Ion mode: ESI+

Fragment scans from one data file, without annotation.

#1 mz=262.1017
57.071 89 / 97.970 20 / 121.029 4 / 132.103 31 / 133.087 100
143.119 25

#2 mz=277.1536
57.071 5 / 70.066 20 / 72.081 13 / 84.960 63 / 86.097 100
89.061 11 / 120.081 12 / 133.087 6

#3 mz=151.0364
57.071 5 / 70.066 21 / 72.081 11 / 84.045 6 / 84.960 68
86.097 100 / 89.061 13 / 120.082 13 / 133.087 6

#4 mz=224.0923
70.066 31 / 84.960 100 / 89.061 19 / 102.129 5 / 120.082 19
133.087 10

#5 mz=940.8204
90.977 100 / 106.951 10 / 158.965 33 / 226.953 68 / 242.927 9
362.929 5

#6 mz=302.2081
70.066 100 / 121.030 7 / 132.103 11 / 133.087 31 / 136.077 7
143.120 10

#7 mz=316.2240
57.071 41 / 69.070 18 / 89.061 100 / 97.969 11 / 120.082 100
121.030 11 / 132.103 17 / 133.087 52 / 143.120 16 / 283.265 22

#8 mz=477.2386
89.061 100 / 97.969 11 / 120.082 100 / 121.030 11 / 133.087 52
143.120 16

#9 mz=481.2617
97.969 67 / 121.030 69 / 143.120 100 / 187.105 5 / 263.142 6
277.220 12

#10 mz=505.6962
70.066 100 / 84.081 16 / 89.061 59 / 102.129 17 / 121.030 8
129.103 5 / 132.103 9 / 133.087 32 / 136.076 5 / 143.119 8
283.265 10

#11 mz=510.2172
70.066 30 / 84.960 100 / 89.061 18 / 102.129 5 / 133.087 10

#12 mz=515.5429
70.066 21 / 84.960 68 / 86.097 100 / 89.061 13 / 120.082 13
133.087 6

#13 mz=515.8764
57.071 5 / 70.066 21 / 72.081 11 / 84.045 6 / 84.960 68
86.097 100 / 89.061 13 / 120.082 13 / 133.087 6

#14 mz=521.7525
57.071 5 / 70.066 21 / 72.081 11 / 84.045 6 / 84.960 68
86.097 100 / 89.061 13 / 120.082 13 / 133.087 6

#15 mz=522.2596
89.061 100 / 97.969 8 / 121.030 14 / 133.087 54 / 143.119 14
283.265 17

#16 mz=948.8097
90.977 100 / 106.951 10 / 158.965 33 / 226.953 68 / 242.927 9
362.929 5

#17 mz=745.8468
70.066 100 / 121.030 8 / 129.103 5 / 132.103 9 / 136.076 5
143.119 8

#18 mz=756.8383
70.066 100 / 89.061 59 / 102.129 17 / 121.030 8 / 132.103 9
133.087 32 / 136.076 5 / 143.119 8

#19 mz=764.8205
57.071 5 / 70.066 21 / 72.081 11 / 84.045 6 / 84.960 68
86.097 100 / 89.061 13 / 120.082 13 / 133.087 6

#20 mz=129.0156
70.066 100 / 72.081 41 / 84.081 15

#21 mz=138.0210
57.071 5 / 70.066 28 / 84.960 100 / 89.061 17 / 102.129 4
120.082 13 / 133.087 9

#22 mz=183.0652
57.071 5 / 70.066 26 / 72.081 11 / 84.045 5 / 84.960 95
86.097 100 / 89.061 16 / 120.082 13 / 133.087 8

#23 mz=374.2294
69.070 13 / 72.081 100 / 84.045 49 / 121.029 17 / 129.104 19
132.103 19 / 136.076 12 / 143.118 18 / 174.972 16

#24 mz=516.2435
174.972 100 / 215.141 21

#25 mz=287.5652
57.071 7 / 70.066 25 / 84.960 100 / 89.060 18 / 102.129 5
120.082 17

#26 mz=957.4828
90.977 100 / 106.951 10 / 158.965 33 / 226.953 68 / 242.927 9
362.929 5

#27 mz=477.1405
72.081 9 / 84.960 100 / 89.060 18 / 102.129 5 / 120.082 17

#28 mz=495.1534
72.081 9 / 84.960 100 / 89.060 18 / 102.129 5 / 120.082 17

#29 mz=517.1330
57.071 29 / 70.066 100 / 72.081 38 / 89.060 72 / 129.103 5
133.087 36 / 136.077 5 / 174.972 7

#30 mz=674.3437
72.081 9 / 84.960 100 / 86.097 89 / 89.060 18 / 102.129 5
120.082 17

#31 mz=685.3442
57.071 7 / 70.066 25 / 72.081 9 / 84.960 100 / 86.097 89
89.060 18 / 102.129 5 / 120.082 17 / 133.087 9

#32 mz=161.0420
72.082 8 / 86.097 100 / 120.082 21

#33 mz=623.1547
72.082 50 / 89.060 93 / 102.128 24 / 120.082 100 / 121.082 4

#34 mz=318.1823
86.097 100 / 120.082 19

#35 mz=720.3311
84.960 100 / 86.097 96 / 89.061 17 / 102.129 4 / 120.082 18

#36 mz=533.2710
84.960 100 / 86.097 97 / 89.061 17 / 102.129 5

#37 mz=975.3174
90.977 100 / 106.951 10 / 158.965 33 / 226.953 68 / 242.927 9
362.929 5

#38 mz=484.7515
86.097 100 / 133.087 10

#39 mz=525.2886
57.071 7 / 70.066 30 / 86.097 100 / 89.061 18 / 133.087 11

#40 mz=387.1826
57.070 7 / 70.066 29 / 72.082 6 / 84.960 100 / 86.097 93
89.061 17 / 120.082 14 / 133.087 10

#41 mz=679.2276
57.070 7 / 70.066 29 / 72.082 6 / 84.960 100 / 86.097 93
89.061 17 / 120.082 14 / 133.087 10

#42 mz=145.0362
57.070 8 / 70.066 29 / 72.082 7 / 84.960 100 / 86.097 87
89.061 18 / 102.128 4 / 120.082 13 / 133.087 10

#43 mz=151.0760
57.071 10 / 72.082 9 / 84.082 8 / 86.097 100 / 91.055 58
119.050 17 / 120.082 16 / 151.077 17

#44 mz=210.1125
57.071 10 / 72.082 9 / 84.082 8 / 86.097 100 / 91.055 58
119.050 17 / 120.082 16 / 151.077 17

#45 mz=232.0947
57.071 10 / 72.082 9 / 84.082 8 / 86.097 100 / 91.055 58
119.050 17 / 120.082 16 / 151.077 17

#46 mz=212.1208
57.071 10 / 70.066 33 / 72.082 9 / 84.082 8 / 86.097 100
91.055 58 / 119.050 17 / 120.082 16 / 151.077 17

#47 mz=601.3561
57.071 10 / 70.066 33 / 72.082 9 / 84.082 8 / 86.097 100
91.055 58 / 119.050 17 / 120.082 16 / 151.077 17

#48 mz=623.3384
57.071 8 / 70.066 26 / 72.082 7 / 84.082 6 / 84.960 100
86.097 81 / 89.060 18 / 91.055 47 / 102.129 4 / 119.050 14
120.082 13 / 133.087 9 / 151.077 14

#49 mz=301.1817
57.071 10 / 70.066 33 / 72.082 9 / 84.082 8 / 86.097 100
91.055 58 / 119.050 17 / 120.082 16 / 151.077 17

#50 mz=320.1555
57.071 8 / 70.066 26 / 72.082 7 / 84.082 6 / 84.960 100
86.097 81 / 89.060 18 / 91.055 47 / 102.129 4 / 119.050 14
120.082 13 / 151.077 14

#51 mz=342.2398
57.070 9 / 70.066 33 / 72.082 7 / 84.082 6 / 86.097 100
89.061 21 / 91.055 55 / 119.050 15 / 120.082 15 / 133.087 11
151.077 15

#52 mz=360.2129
57.071 8 / 70.066 26 / 72.082 7 / 84.082 6 / 84.960 100
86.097 81 / 89.060 18 / 91.055 47 / 102.129 4 / 119.050 14
120.082 13 / 133.087 9 / 151.077 14

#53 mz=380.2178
57.070 8 / 70.066 29 / 72.082 7 / 84.082 6 / 84.960 100
89.061 18 / 91.055 48 / 133.087 10

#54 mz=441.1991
57.071 8 / 70.066 26 / 72.082 7 / 84.082 6 / 84.960 100
86.097 81 / 89.060 18 / 91.055 47 / 102.129 4 / 119.050 14
120.082 13 / 133.087 9 / 151.077 14

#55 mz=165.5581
70.066 35 / 72.082 9 / 84.081 8 / 86.097 100 / 91.055 56
119.050 18 / 120.082 19 / 151.077 17

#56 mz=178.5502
57.071 6 / 70.066 22 / 72.081 7 / 84.960 100 / 86.097 68
91.055 35 / 119.049 11 / 120.082 13 / 151.077 11

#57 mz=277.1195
57.071 16 / 72.081 19 / 84.046 8 / 91.055 100 / 120.082 36

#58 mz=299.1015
57.071 6 / 72.081 7 / 84.960 100 / 86.097 68 / 91.055 35
119.049 11 / 120.082 13

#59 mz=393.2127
70.066 33 / 72.081 10 / 84.046 4 / 84.082 6 / 86.097 100
91.055 52 / 119.049 15 / 120.082 19 / 151.077 15

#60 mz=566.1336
72.081 100 / 84.046 42 / 121.082 7 / 166.089 7 / 277.217 5
383.075 16 / 401.090 23

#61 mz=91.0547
57.071 6 / 70.066 22 / 72.081 7 / 84.082 4 / 84.960 100
86.097 68 / 89.060 15 / 91.055 35

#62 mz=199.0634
57.071 7 / 70.066 21 / 72.081 6 / 84.960 100 / 86.097 60
89.060 15 / 91.055 25 / 102.128 4 / 119.050 7 / 120.082 8
133.087 7 / 151.077 6

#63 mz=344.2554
57.071 29 / 72.081 26 / 84.045 11 / 89.060 62 / 91.055 100
102.128 18 / 119.050 29 / 120.082 32 / 283.264 8

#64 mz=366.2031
57.071 7 / 72.081 6 / 84.960 100 / 86.097 60 / 91.055 25
119.050 7 / 151.077 6

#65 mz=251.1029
57.071 6 / 84.960 100 / 89.061 18 / 102.128 5 / 120.082 9

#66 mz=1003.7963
90.977 100 / 106.951 11 / 158.965 32 / 226.953 62 / 242.927 9

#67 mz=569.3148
57.071 6 / 84.960 100 / 89.061 18 / 102.128 5

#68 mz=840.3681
57.071 6 / 84.960 100 / 89.061 18 / 102.128 5 / 120.082 9
133.087 8

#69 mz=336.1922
57.071 7 / 84.960 100 / 89.061 16 / 102.128 5 / 120.082 9
133.087 8

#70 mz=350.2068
57.071 7 / 72.081 5 / 84.960 100 / 86.097 47 / 89.061 16
102.128 5 / 120.082 9 / 133.087 8

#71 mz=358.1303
57.071 7 / 72.081 5 / 84.960 100 / 86.097 47 / 89.061 16
102.128 5 / 120.082 9 / 133.087 8

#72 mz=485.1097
57.071 7 / 72.081 5 / 84.960 100 / 89.061 16 / 102.128 5
120.082 9

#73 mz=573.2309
57.071 7 / 72.081 5 / 84.960 100 / 86.097 47 / 89.061 16
91.055 9 / 102.128 5 / 120.082 9 / 133.087 8

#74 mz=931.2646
57.071 7 / 72.081 5 / 84.960 100 / 89.061 16 / 102.128 5
120.082 9
